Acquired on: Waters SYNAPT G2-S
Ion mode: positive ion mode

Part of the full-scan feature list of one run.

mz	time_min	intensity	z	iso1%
520.345	13.36	2.8e2	-	-
659.491	13.36	2.7e2	-	-
282.283	13.36	2.5e2	-	-
154.118	13.36	2.4e2	-	-
113.108	13.37	2.6e2	-	-
186.081	13.37	2.6e2	-	-
356.076	13.38	3.0e2	-	-
351.257	13.38	2.9e2	-	-
577.381	13.38	2.5e2	-	-
154.099	13.39	3.9e2	-	-
133.088	13.39	3.1e2	-	-
507.374	13.39	3.0e2	-	-
166.136	13.39	2.9e2	-	-
200.148	13.40	4.7e2	-	-
357.244	13.40	4.5e2	-	-
356.289	13.40	3.7e2	-	-
396.215	13.40	3.4e2	-	-
588.456	13.40	3.2e2	-	-
947.408	13.40	2.6e2	-	-
469.335	13.40	2.5e2	-	-
152.084	13.41	5.7e2	-	-
169.148	13.41	4.9e2	-	-
661.511	13.41	2.7e2	-	-
332.335	13.41	2.4e2	-	-
642.533	13.42	5.0e2	-	-
167.095	13.42	4.2e2	-	-
706.522	13.42	3.8e2	-	-
126.066	13.42	2.3e2	-	-
733.559	13.42	4.3e2	-	-
703.562	13.42	4.3e2	-	-
667.654	13.42	3.9e2	-	-
203.107	13.42	3.4e2	-	-
146.982	13.42	3.1e2	-	-
511.405	13.42	2.7e2	-	-
565.357	13.42	2.6e2	-	-
265.257	13.42	2.4e2	-	-
383.336	13.42	2.3e2	-	-
205.124	13.43	3.3e2	-	-
598.464	13.43	3.2e2	-	-
414.276	13.43	3.0e2	-	-
245.154	13.43	2.9e2	-	-
464.369	13.44	5.1e2	-	-
840.302	13.44	4.5e2	-	-
642.524	13.44	4.2e2	-	-
469.325	13.44	4.1e2	-	-
195.126	13.44	4.1e2	-	-
675.530	13.44	3.3e2	-	-
703.518	13.44	3.1e2	-	-
159.067	13.44	3.1e2	-	-
385.297	13.44	3.0e2	-	-
284.300	13.44	3.0e2	-	-
607.399	13.44	2.9e2	-	-
313.219	13.44	2.7e2	-	-
239.106	13.44	2.4e2	-	-
761.582	13.44	4.7e2	-	-
192.162	13.44	4.1e2	-	-
689.545	13.44	3.4e2	-	-
734.553	13.44	3.3e2	-	-
214.109	13.44	3.0e2	-	-
775.595	13.44	3.0e2	-	-
171.140	13.44	3.0e2	-	-
776.245	13.44	2.8e2	-	-
160.089	13.44	2.8e2	-	-
139.088	13.44	2.7e2	-	-
467.234	13.44	2.7e2	-	-
272.102	13.44	2.6e2	-	-
425.330	13.44	2.5e2	-	-
735.530	13.44	2.5e2	-	-
430.396	13.44	2.5e2	-	-
256.133	13.44	2.5e2	-	-
576.116	13.44	2.4e2	-	-
524.460	13.45	4.9e2	-	-
918.428	13.45	4.2e2	-	-
523.483	13.45	3.5e2	-	-
108.057	13.45	3.2e2	-	-
220.159	13.45	3.0e2	-	-
228.127	13.45	2.8e2	-	-
663.443	13.45	2.6e2	-	-
886.730	13.45	2.6e2	-	-
302.084	13.45	2.4e2	-	-
752.596	13.46	5.0e2	-	-
293.114	13.46	4.4e2	-	-
475.306	13.46	3.2e2	-	-
373.193	13.46	2.7e2	-	-
490.221	13.46	2.6e2	-	-
614.459	13.47	5.6e2	-	-
311.302	13.47	5.3e2	-	-
524.469	13.47	4.8e2	-	-
233.076	13.47	3.8e2	-	-
295.207	13.47	3.5e2	-	-
150.090	13.47	3.4e2	-	-
126.961	13.47	3.1e2	-	-
597.097	13.47	2.9e2	-	-
123.076	13.47	2.9e2	-	-
200.093	13.47	2.9e2	-	-
255.236	13.47	2.8e2	-	-
122.965	13.47	2.5e2	-	-
785.294	13.47	2.5e2	-	-
677.486	13.48	4.1e2	1	61
747.574	13.48	3.8e2	-	-
335.131	13.48	3.3e2	-	-
427.309	13.48	3.2e2	-	-
921.720	13.48	3.0e2	-	-
152.102	13.48	3.0e2	-	-
147.081	13.48	2.9e2	-	-
720.531	13.48	2.7e2	-	-
427.313	13.50	5.6e2	-	-
273.172	13.50	3.4e2	-	-
162.090	13.50	3.0e2	-	-
789.622	13.50	2.8e2	-	-
295.092	13.50	2.4e2	-	-
441.361	13.53	5.0e2	-	-
551.513	13.53	4.5e2	-	-
97.969	13.53	4.0e2	-	-
747.561	13.53	3.7e2	-	-
158.098	13.53	3.6e2	-	-
193.110	13.53	3.6e2	-	-
706.518	13.53	3.5e2	-	-
476.313	13.53	3.1e2	-	-
137.096	13.53	2.5e2	-	-
249.188	13.53	2.4e2	-	-
203.132	13.53	2.3e2	-	-
818.377	13.53	2.3e2	-	-
480.434	13.55	5.0e2	-	-
484.262	13.55	4.0e2	-	-
641.380	13.55	2.6e2	-	-
733.553	13.56	5.0e2	-	-
164.094	13.56	3.1e2	-	-
949.768	13.56	2.8e2	-	-
614.493	13.57	5.8e2	-	-
441.270	13.57	4.2e2	-	-
176.107	13.57	3.4e2	-	-
397.275	13.57	2.7e2	-	-
191.115	13.57	2.5e2	-	-
425.295	13.58	5.1e2	-	-
668.634	13.58	4.3e2	-	-
593.355	13.58	4.1e2	-	-
684.589	13.58	2.9e2	-	-
656.549	13.58	2.5e2	-	-
228.272	13.59	5.2e2	-	-
218.158	13.59	4.8e2	-	-
822.665	13.59	4.0e2	-	-
353.214	13.59	3.3e2	-	-
93.045	13.59	3.2e2	-	-
135.068	13.60	6.1e2	-	-
665.553	13.60	5.2e2	-	-
664.536	13.60	5.2e2	-	-
948.761	13.60	5.1e2	-	-
375.353	13.60	4.8e2	-	-
243.138	13.60	4.2e2	-	-
413.307	13.60	4.0e2	-	-
327.233	13.60	3.7e2	-	-
675.525	13.60	3.5e2	-	-
162.079	13.60	3.2e2	-	-
796.631	13.60	2.7e2	-	-
356.292	13.60	2.6e2	-	-
623.402	13.60	2.6e2	-	-
164.105	13.60	2.4e2	-	-
733.572	13.60	3.0e2	-	-
154.119	13.60	2.9e2	-	-
728.608	13.60	2.9e2	-	-
721.507	13.60	2.8e2	-	-
865.718	13.60	2.7e2	-	-
135.092	13.60	2.5e2	-	-
179.095	13.61	5.8e2	-	-
570.469	13.61	5.1e2	-	-
839.295	13.61	4.8e2	-	-
920.716	13.61	4.6e2	-	-
429.096	13.61	4.3e2	-	-
700.567	13.61	4.0e2	-	-
441.364	13.61	3.6e2	-	-
903.714	13.61	3.6e2	-	-
717.521	13.61	3.3e2	-	-
183.115	13.61	3.1e2	-	-
353.308	13.61	3.0e2	-	-
196.158	13.61	2.9e2	-	-
594.505	13.61	2.8e2	-	-
551.642	13.61	2.6e2	-	-
840.313	13.61	5.1e2	-	-
949.758	13.61	4.6e2	-	-
341.273	13.61	3.8e2	-	-
233.076	13.61	3.3e2	-	-
126.068	13.61	3.1e2	-	-
154.136	13.61	2.9e2	-	-
503.119	13.61	2.5e2	-	-
216.128	13.63	5.3e2	-	-
685.449	13.63	4.0e2	-	-
413.313	13.63	3.7e2	-	-
537.498	13.63	3.1e2	-	-
535.339	13.63	2.5e2	-	-
526.440	13.63	5.2e2	-	-
281.057	13.63	4.3e2	-	-
295.207	13.63	3.7e2	-	-
677.448	13.63	3.6e2	-	-
469.338	13.63	3.5e2	-	-
463.406	13.63	3.3e2	-	-
356.078	13.63	2.8e2	-	-
778.622	13.63	2.6e2	-	-
399.257	13.63	2.5e2	-	-
341.024	13.63	2.5e2	-	-
